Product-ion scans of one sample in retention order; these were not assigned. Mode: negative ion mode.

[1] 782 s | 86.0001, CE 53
66.7341 100
71.1711 100

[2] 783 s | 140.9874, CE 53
53.0466 51
76.0600 59
81.4496 62
84.8608 55
91.9900 100

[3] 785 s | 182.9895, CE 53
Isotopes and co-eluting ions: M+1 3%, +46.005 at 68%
68.9959 100
112.9871 25

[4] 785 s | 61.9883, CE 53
61.9883 100

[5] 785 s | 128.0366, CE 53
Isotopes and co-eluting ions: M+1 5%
60.9024 5
85.9194 7
91.9919 15
122.9538 7
128.0367 100

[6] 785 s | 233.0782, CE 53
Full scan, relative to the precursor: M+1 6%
57.0426 9
78.9595 100
84.0456 10
91.9904 17
96.9705 21
100.9270 18
102.0571 29
152.8134 11
233.0791 27

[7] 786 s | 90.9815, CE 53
53.0771 89
67.3955 100
77.2313 94

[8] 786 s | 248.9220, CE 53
61.9883 25
83.9983 27
91.9901 35
99.9269 100

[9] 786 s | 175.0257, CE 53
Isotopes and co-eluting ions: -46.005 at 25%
78.9595 100
87.0096 24
91.9897 31
91.9949 17

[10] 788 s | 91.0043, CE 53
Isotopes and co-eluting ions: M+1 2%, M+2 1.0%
70.2953 73
78.7973 95
80.6435 70
84.2815 100

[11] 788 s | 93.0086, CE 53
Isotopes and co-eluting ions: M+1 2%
51.0783 53
58.3153 69
63.3182 65
65.0143 100
75.1841 70
89.5258 78

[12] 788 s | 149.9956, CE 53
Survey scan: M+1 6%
83.8736 44
121.0409 48
133.1630 49
149.9958 100

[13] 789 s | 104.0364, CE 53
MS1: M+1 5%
72.0093 65
74.0250 100
91.9914 26
104.0365 72

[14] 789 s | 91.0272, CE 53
66.5937 96
75.1478 100

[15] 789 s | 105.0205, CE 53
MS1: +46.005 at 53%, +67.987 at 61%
53.1871 19
59.0138 100
62.5353 21
69.5774 22
70.9111 22
75.0289 25

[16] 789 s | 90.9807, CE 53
54.6455 64
55.5554 63
55.7775 74
73.3706 75
76.4240 78
84.5640 100

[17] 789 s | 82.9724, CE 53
66.9591 100
73.8767 99
80.0938 95

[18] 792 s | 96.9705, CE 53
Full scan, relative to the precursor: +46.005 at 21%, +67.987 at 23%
78.9594 100
96.9706 9

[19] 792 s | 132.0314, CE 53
67.0304 19
88.0412 100
91.9923 41
115.0053 21
132.0313 26

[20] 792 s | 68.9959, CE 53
63.4715 100
63.9315 69

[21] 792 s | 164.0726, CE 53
91.9932 59
147.0466 100
155.2312 55

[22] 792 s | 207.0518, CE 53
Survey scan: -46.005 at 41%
53.7560 51
55.5880 51
64.3909 50
91.9916 100
164.4926 59

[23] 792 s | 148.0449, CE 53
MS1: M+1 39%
55.5215 81
57.7502 68
58.4307 74
63.7213 100
91.9907 92
92.5061 86
109.4118 81
109.4197 85
115.9647 80
135.6958 77

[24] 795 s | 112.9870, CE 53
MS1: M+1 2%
68.9959 100
112.9871 5

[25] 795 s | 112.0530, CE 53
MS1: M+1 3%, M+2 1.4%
51.3872 3
52.5743 3
82.4100 3
91.9905 7
103.8973 3
112.0532 100

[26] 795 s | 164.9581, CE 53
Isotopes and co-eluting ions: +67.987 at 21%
78.9594 100
91.0555 4
91.9904 5
96.9705 21
126.8476 5

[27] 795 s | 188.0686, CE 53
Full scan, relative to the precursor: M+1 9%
58.2885 57
58.5940 56
60.2117 64
63.2929 59
68.4403 74
89.8857 65
90.0458 65
91.9933 100
104.5852 61
136.2354 70

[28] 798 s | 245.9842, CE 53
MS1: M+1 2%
61.9883 100
67.9295 2
130.9594 2
234.1816 3

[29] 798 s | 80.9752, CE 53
64.7194 89
69.4812 100

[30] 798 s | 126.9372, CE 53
66.0112 17
82.9466 100
91.9914 19

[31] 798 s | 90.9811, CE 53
57.9400 92
58.6548 92
69.2209 100
88.5362 98

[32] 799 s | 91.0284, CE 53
62.8206 98
78.0116 95
87.9419 100

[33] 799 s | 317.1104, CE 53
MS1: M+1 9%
81.1058 31
91.9932 100
153.1139 38
167.0072 38

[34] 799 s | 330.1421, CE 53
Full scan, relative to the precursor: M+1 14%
61.9884 100
91.9914 76
111.0674 19
165.9023 21
226.9996 28

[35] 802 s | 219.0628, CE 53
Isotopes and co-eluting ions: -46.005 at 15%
50.9063 35
68.9957 50
81.0165 41
91.9924 100
112.9678 41
154.9490 56

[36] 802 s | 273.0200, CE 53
51.9150 15
68.9959 100
91.9912 73
109.9993 20
150.8052 20
221.9153 21

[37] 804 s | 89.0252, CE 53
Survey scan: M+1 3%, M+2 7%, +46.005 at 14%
51.9647 2
67.7058 2
83.5879 2
89.0252 100

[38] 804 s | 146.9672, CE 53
64.2661 20
69.6077 23
91.9898 100
94.2686 23
139.8734 23

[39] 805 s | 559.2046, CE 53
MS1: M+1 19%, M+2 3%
78.9594 100
79.0686 2
91.9917 4
129.0264 2
152.9975 4
168.0443 8
242.0811 12
302.1016 6

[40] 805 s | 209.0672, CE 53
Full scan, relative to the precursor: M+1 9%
50.1092 64
91.9887 93
128.7300 100

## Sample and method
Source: Mus musculus
Mass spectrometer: Thermo Q Exactive Orbitrap
Preparation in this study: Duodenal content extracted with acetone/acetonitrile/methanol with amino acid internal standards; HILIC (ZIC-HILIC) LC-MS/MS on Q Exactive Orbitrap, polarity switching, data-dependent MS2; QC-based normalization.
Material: duodenum intestinal content
Treatment: intracerebroventricular leptin
Time: 4 h after injection
Dose: 3 µg per mouse
Sample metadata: treatment group: Leptin
Study: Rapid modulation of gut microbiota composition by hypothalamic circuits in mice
